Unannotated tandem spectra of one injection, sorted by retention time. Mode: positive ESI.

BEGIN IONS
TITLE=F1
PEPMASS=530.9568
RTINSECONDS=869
86.006 7
143.025 32
144.032 8
145.023 7
146.976 4
171.020 11
179.002 66
180.999 34
201.994 18
203.992 16
206.997 50
208.994 26
242.973 100
243.977 9
244.970 79
245.974 6
246.968 14
286.993 31
288.990 26
290.987 5
528.959 5
530.957 11
END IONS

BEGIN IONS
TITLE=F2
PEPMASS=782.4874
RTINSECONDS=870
184.073 11
447.337 4
461.353 3
523.506 4
738.499 5
782.488 100
END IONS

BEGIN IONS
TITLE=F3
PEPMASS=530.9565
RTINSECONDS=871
86.006 6
143.025 32
144.032 8
145.022 7
171.020 10
179.002 62
180.005 5
180.999 33
201.994 17
203.992 14
206.997 49
208.994 27
242.973 100
243.977 9
244.970 81
245.974 7
246.968 14
286.993 30
288.990 29
290.987 5
528.960 5
530.958 11
END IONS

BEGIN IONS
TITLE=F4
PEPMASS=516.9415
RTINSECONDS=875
143.025 26
144.032 6
145.023 5
171.020 7
179.002 50
180.999 26
206.996 39
208.994 21
242.973 100
243.977 8
244.970 76
245.974 6
246.967 14
255.951 4
257.948 4
272.978 5
274.974 4
483.299 4
514.424 7
514.945 5
515.326 15
516.941 14
END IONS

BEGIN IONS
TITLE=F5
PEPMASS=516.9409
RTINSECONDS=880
143.025 30
144.032 7
145.022 7
171.020 9
179.002 51
180.005 4
180.999 27
206.997 40
208.994 20
242.973 100
243.977 7
244.970 79
245.973 6
246.968 13
255.951 4
272.977 5
274.974 4
483.300 7
514.425 5
514.944 6
515.325 8
516.941 12
END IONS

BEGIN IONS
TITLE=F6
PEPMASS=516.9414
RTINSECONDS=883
135.116 5
143.025 23
144.032 6
145.022 6
171.020 10
179.002 44
180.999 23
206.997 38
208.994 18
242.973 100
243.977 9
244.970 77
245.973 7
246.968 13
255.951 4
257.949 4
272.978 5
274.974 5
483.299 3
514.946 5
515.327 6
516.940 12
END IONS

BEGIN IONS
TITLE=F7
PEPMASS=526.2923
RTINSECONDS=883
143.025 21
144.032 4
169.100 4
171.020 6
179.002 45
180.999 7
201.994 13
206.997 38
208.994 6
242.973 100
244.970 17
286.993 35
288.989 6
296.161 13
317.163 13
363.169 23
395.196 5
473.220 4
499.295 4
506.328 5
526.292 39
END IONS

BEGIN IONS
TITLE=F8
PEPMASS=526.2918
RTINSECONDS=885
143.025 18
144.032 5
171.020 7
179.002 40
180.998 6
201.994 14
206.997 31
208.993 5
242.973 100
244.970 15
286.993 33
288.990 5
296.161 9
317.164 10
363.170 16
395.197 4
494.325 5
506.327 4
526.293 32
END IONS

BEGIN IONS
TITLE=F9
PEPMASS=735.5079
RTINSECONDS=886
184.073 10
479.482 7
485.316 5
487.331 80
488.335 31
489.337 5
579.532 5
733.492 10
735.508 100
END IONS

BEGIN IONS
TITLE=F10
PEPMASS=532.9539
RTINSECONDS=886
143.025 17
179.002 29
180.999 27
185.131 8
203.991 12
206.997 23
208.994 20
242.973 50
244.970 71
246.968 20
256.133 17
271.156 19
286.993 15
288.990 25
317.164 22
363.169 41
364.173 12
395.196 12
502.294 16
531.321 91
531.430 100
532.954 9
END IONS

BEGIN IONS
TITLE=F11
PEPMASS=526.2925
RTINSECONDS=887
143.025 19
144.032 4
171.020 6
179.002 40
180.998 7
201.995 13
206.997 36
242.973 100
244.971 15
286.993 32
288.990 4
296.161 5
317.165 8
363.170 15
473.219 5
494.326 4
526.293 18
END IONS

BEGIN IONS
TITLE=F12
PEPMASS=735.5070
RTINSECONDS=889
184.073 13
189.164 5
479.482 10
487.331 91
488.335 29
489.336 7
579.532 6
733.489 6
735.508 100
END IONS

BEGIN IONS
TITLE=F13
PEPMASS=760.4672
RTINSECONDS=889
184.073 100
185.077 5
461.352 4
624.343 26
625.345 9
758.524 6
760.469 31
END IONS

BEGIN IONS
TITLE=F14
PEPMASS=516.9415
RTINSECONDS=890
135.116 7
143.026 34
144.033 8
145.022 8
171.020 11
179.002 58
180.005 7
180.999 31
206.997 49
208.994 22
242.973 100
243.977 10
244.971 82
245.974 7
246.968 17
255.950 5
272.977 5
379.200 6
381.217 8
514.382 5
515.327 16
516.942 11
END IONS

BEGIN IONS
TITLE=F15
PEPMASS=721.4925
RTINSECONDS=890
184.073 3
461.349 2
615.393 2
719.442 4
721.493 100
END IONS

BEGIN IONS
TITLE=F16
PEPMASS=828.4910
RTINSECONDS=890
184.072 21
461.351 6
826.478 65
828.493 100
END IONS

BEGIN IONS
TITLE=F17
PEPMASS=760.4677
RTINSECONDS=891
184.072 100
185.075 6
624.342 17
625.345 9
758.516 7
760.468 21
END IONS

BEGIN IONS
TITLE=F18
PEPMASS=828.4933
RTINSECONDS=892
184.072 19
461.354 5
826.478 62
828.492 100
END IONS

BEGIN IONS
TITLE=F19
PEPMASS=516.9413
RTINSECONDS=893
135.116 4
143.025 25
144.032 8
145.022 8
171.020 7
179.002 47
180.998 23
206.996 35
207.999 4
208.994 20
242.973 100
243.976 8
244.970 75
245.974 8
246.967 14
257.948 4
274.974 4
334.191 7
470.315 7
514.943 6
515.326 8
516.941 12
END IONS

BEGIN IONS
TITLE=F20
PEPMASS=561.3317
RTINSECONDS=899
135.116 3
192.101 4
194.116 2
286.179 100
287.182 20
288.185 2
421.366 4
559.352 14
561.332 32
END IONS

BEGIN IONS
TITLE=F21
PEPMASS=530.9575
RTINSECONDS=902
86.006 7
105.069 7
143.025 28
145.022 8
171.020 9
173.132 18
179.002 59
180.999 27
201.995 18
203.991 11
206.997 47
208.994 23
242.973 100
243.977 8
244.970 71
246.968 12
270.148 8
286.993 32
288.990 28
298.143 12
504.310 73
530.957 11
END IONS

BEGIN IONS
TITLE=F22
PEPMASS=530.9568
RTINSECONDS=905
105.069 6
143.025 26
171.020 8
173.132 21
179.002 49
180.999 23
201.995 16
203.992 12
206.997 42
208.993 21
242.973 100
243.976 9
244.970 74
245.974 6
246.967 13
286.992 31
288.990 24
298.143 12
363.170 8
504.310 76
528.959 6
530.957 9
END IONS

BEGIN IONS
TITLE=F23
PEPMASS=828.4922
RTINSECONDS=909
184.072 14
826.478 29
828.493 100
END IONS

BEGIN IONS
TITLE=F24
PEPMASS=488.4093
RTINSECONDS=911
124.075 7
260.201 5
471.300 10
486.323 14
488.409 100
END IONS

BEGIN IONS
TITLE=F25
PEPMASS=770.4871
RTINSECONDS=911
184.073 6
216.174 1
479.343 1
509.491 1
682.509 2
683.513 1
726.497 2
727.504 1
768.472 3
770.487 100
END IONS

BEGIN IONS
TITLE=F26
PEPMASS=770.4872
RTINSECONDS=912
184.073 3
216.174 1
467.340 1
479.343 1
509.492 1
682.510 2
683.512 1
726.500 2
727.500 1
768.473 2
770.488 100
END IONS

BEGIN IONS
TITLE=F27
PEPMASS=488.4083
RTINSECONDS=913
124.075 6
260.199 7
352.283 5
471.301 5
485.287 10
486.293 5
486.324 8
488.409 100
END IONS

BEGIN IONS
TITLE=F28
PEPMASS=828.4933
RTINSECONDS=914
184.073 10
826.478 35
828.492 100
END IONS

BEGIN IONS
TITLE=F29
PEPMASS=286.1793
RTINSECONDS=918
192.101 6
256.132 5
284.294 100
286.179 58
END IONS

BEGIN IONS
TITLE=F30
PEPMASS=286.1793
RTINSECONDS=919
256.134 8
271.155 5
284.294 100
286.179 49
END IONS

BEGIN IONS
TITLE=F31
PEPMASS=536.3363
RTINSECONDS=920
171.116 5
244.970 3
246.967 3
319.180 4
365.185 8
366.188 3
397.212 3
471.253 3
486.202 3
487.248 4
500.220 10
501.224 7
504.310 5
505.259 5
506.262 3
515.243 43
516.246 27
517.249 6
533.254 100
533.336 18
534.257 62
534.339 11
END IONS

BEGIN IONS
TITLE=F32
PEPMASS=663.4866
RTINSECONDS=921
429.325 7
430.329 2
509.351 6
510.357 3
643.461 4
644.464 2
645.476 82
646.480 41
647.484 8
661.473 7
663.487 100
END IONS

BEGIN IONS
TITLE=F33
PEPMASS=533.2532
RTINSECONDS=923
143.026 3
179.002 4
180.999 5
206.997 4
208.994 3
242.973 6
244.970 9
288.991 3
365.185 3
435.253 4
447.217 4
471.254 3
487.248 4
500.219 11
501.225 5
505.258 5
507.274 5
515.243 55
516.247 18
517.251 3
531.428 3
533.253 100
END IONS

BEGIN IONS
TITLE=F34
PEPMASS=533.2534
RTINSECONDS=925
143.025 3
179.002 5
180.999 4
206.997 3
208.994 4
242.973 6
244.970 10
246.968 3
288.989 3
435.252 4
447.217 3
486.202 2
487.249 3
500.220 11
501.225 5
505.258 5
507.274 4
515.243 54
516.246 20
517.249 3
518.231 3
533.253 100
END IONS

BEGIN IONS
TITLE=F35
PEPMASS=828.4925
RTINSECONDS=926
184.072 19
826.477 40
828.492 100
END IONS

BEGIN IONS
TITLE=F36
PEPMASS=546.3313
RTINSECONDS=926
309.195 6
351.193 9
352.199 4
364.200 12
366.215 4
395.183 10
410.207 17
421.238 4
448.224 15
449.231 5
462.240 4
465.228 5
477.264 100
478.268 8
488.220 4
493.222 16
503.244 53
504.248 14
505.258 36
521.255 7
531.238 6
546.331 50
END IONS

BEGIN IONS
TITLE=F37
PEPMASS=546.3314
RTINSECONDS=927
286.179 10
288.195 5
309.194 5
351.193 10
364.201 13
365.205 4
395.184 11
410.207 18
411.210 6
421.238 5
448.225 15
462.242 5
465.229 5
477.264 100
478.267 8
493.223 18
503.243 55
504.250 14
505.258 41
521.253 8
531.238 10
546.332 54
END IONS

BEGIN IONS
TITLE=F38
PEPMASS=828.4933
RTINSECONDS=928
184.072 15
826.478 45
828.493 100
END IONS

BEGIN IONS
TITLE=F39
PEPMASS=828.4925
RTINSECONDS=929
184.073 15
826.477 43
828.492 100
END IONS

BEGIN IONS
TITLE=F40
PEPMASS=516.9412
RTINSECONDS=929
107.085 5
135.116 13
143.025 30
144.031 8
145.022 6
171.019 8
179.002 57
180.999 24
206.996 44
208.994 22
242.973 100
243.976 8
244.970 76
245.973 6
246.968 14
288.194 6
311.210 6
381.180 31
382.184 7
515.325 14
516.941 13
END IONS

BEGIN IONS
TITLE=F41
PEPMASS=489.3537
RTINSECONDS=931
351.206 4
487.332 9
487.424 8
489.354 100
END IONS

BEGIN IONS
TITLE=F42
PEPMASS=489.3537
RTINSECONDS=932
107.085 3
135.116 5
262.216 3
274.216 3
487.332 9
487.424 5
489.354 100
END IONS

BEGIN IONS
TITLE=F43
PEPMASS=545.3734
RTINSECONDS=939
272.200 28
273.206 4
286.179 100
287.182 18
448.224 5
477.265 22
478.268 6
493.223 4
503.244 13
504.249 6
505.257 8
543.356 5
543.452 17
545.373 40
END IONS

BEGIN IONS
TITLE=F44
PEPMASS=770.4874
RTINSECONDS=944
184.073 9
479.341 1
651.467 1
682.509 1
683.514 1
726.498 2
727.502 1
768.473 3
770.488 100
END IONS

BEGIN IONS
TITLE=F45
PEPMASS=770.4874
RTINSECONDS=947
124.999 1
168.077 1
184.073 17
185.075 1
479.341 1
651.466 1
682.508 1
683.513 1
726.495 1
727.503 1
768.472 3
770.487 100
END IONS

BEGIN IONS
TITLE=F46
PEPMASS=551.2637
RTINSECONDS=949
477.263 4
492.252 4
503.244 8
504.245 5
518.327 5
519.237 8
520.247 33
521.250 12
548.355 5
548.401 4
549.250 12
551.264 100
END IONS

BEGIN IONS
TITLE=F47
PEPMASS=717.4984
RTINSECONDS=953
123.116 1
135.116 1
184.073 2
228.173 1
412.299 1
505.357 4
506.362 2
537.379 2
549.347 5
550.353 3
580.366 1
581.373 33
582.376 15
583.383 4
641.482 8
642.486 4
673.510 1
674.512 1
685.472 10
686.476 5
687.478 1
717.498 100
END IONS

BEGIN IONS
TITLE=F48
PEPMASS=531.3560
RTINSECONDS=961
143.025 4
179.002 6
206.997 5
242.973 10
244.970 8
363.206 4
365.222 11
392.245 4
395.232 29
396.235 8
439.310 29
440.314 10
454.333 5
455.341 10
471.300 11
483.300 22
484.303 8
486.323 7
499.331 50
500.334 17
515.326 9
531.356 100
END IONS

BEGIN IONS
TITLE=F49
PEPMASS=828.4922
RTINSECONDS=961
168.078 1
184.073 18
557.337 1
826.479 30
828.492 100
END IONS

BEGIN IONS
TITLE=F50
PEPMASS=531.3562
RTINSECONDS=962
179.002 4
206.997 4
242.973 7
244.971 6
363.205 4
365.222 10
392.245 3
395.232 27
396.235 7
439.310 23
440.314 9
454.334 4
455.341 9
471.300 10
472.304 4
483.299 17
484.302 7
486.323 7
499.331 55
500.335 19
515.326 7
531.356 100
END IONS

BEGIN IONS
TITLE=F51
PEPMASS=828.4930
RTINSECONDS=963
184.073 25
185.076 2
826.478 28
828.492 100
END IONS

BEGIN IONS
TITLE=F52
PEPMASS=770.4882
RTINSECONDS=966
86.097 2
124.999 3
168.078 5
184.072 100
185.076 4
244.971 3
475.950 2
768.475 5
770.488 37
END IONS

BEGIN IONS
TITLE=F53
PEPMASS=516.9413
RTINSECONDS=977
143.025 27
144.032 7
145.023 6
171.020 9
179.002 40
180.999 21
206.997 34
208.994 18
242.974 100
243.977 8
244.971 68
245.974 6
246.968 12
272.978 5
514.944 6
515.325 7
516.942 10
END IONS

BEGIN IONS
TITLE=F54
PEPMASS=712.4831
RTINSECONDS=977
135.116 3
668.492 10
669.496 5
710.466 3
712.483 100
END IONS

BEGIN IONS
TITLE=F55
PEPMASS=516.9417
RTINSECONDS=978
143.025 21
144.032 8
145.022 6
171.020 8
179.002 55
180.999 25
206.997 40
207.999 4
208.994 18
242.974 100
243.977 12
244.971 75
245.975 5
246.968 11
255.951 6
272.977 5
274.974 5
300.196 6
514.947 5
515.326 5
516.943 12
END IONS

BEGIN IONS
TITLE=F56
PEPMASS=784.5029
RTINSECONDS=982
86.096 4
124.999 4
168.078 12
184.073 100
185.076 4
288.196 4
523.508 8
782.487 5
784.503 47
END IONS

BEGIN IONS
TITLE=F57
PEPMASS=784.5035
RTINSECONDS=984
124.999 3
168.078 7
184.073 100
185.076 5
196.073 3
288.194 12
313.273 10
523.506 6
524.509 3
782.491 5
784.504 48
END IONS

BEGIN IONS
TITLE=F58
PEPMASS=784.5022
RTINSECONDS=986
168.078 8
184.073 100
185.077 4
288.196 10
313.273 16
503.129 4
523.509 6
782.487 5
784.504 40
END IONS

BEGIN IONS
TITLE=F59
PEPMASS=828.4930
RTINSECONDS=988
184.073 24
185.076 1
826.480 7
828.494 100
END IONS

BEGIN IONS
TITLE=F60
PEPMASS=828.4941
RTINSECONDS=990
86.096 1
184.073 25
185.076 2
826.479 6
828.493 100
END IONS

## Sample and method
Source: Dysidea (sponge)
Setting: Solomon Islands
Method: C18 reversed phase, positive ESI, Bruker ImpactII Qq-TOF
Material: frozen sponge tissue
Extract: dichloromethane-methanol (1:1)
Data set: Mass spec data for marine sponges of disparate phylogeny
